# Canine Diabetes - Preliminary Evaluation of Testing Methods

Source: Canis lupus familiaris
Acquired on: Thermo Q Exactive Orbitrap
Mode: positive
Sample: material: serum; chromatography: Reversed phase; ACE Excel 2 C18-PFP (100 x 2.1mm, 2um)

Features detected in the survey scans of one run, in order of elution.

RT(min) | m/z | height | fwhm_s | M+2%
7.64 | 84.0574 | 1.6e5 | 3 | -
7.64 | 173.0705 | 1.5e5 | 3 | -
7.65 | 138.0547 | 8.7e5 | 4 | -
7.65 | 79.0178 | 7.1e5 | 4 | -
7.65 | 120.0443 | 6.5e5 | 4 | -
7.65 | 175.1074 | 3.4e5 | 2 | -
7.65 | 215.1249 | 3.2e5 | 11 | -
7.65 | 314.0864 | 2.2e5 | 4 | -
7.65 | 108.5364 | 1.4e5 | 4 | -
7.67 | 125.0595 | 1.2e5 | 17 | -
7.68 | 124.0756 | 3.0e5 | 2 | -
7.68 | 155.5282 | 2.7e5 | 3 | -
7.68 | 147.0306 | 1.7e5 | 219 | -
7.68 | 164.5335 | 1.5e5 | 3 | -
7.68 | 176.0418 | 1.1e5 | 3 | -
7.68 | 175.0863 | 1.1e5 | 5 | -
7.68 | 212.0313 | 9.1e4 | 3 | -
7.69 | 261.1227 | 1.0e6 | 2 | -
7.69 | 226.1045 | 3.2e5 | 4 | -
7.69 | 204.1226 | 2.3e5 | 3 | -
7.69 | 144.0435 | 2.2e5 | 5 | -
7.69 | 162.0548 | 2.0e5 | 3 | -
7.69 | 144.1017 | 1.5e5 | 3 | -
7.69 | 274.0019 | 1.2e5 | 3 | -
7.69 | 185.1281 | 8.9e4 | 5 | -
7.70 | 393.2084 | 5.8e5 | 3 | -
7.70 | 371.2267 | 3.6e5 | 3 | -
7.70 | 77.9985 | 1.6e5 | 6 | -
7.70 | 139.1115 | 1.0e5 | 4 | -
7.72 | 243.1822 | 2.7e5 | 7 | -
7.72 | 152.5335 | 1.8e5 | 3 | -
7.73 | 296.1486 | 1.6e5 | 2 | -
7.73 | 82.0192 | 9.2e4 | 8 | -
7.74 | 174.1122 | 9.8e5 | 3 | -
7.74 | 251.1020 | 2.2e5 | 3 | -
7.74 | 111.1166 | 1.6e5 | 3 | -
7.74 | 147.5596 | 1.1e5 | 3 | -
7.75 | 123.0402 | 1.1e5 | 195 | -
7.77 | 82.0222 | 5.1e5 | 44 | -
7.77 | 226.1044 | 2.6e5 | 3 | -
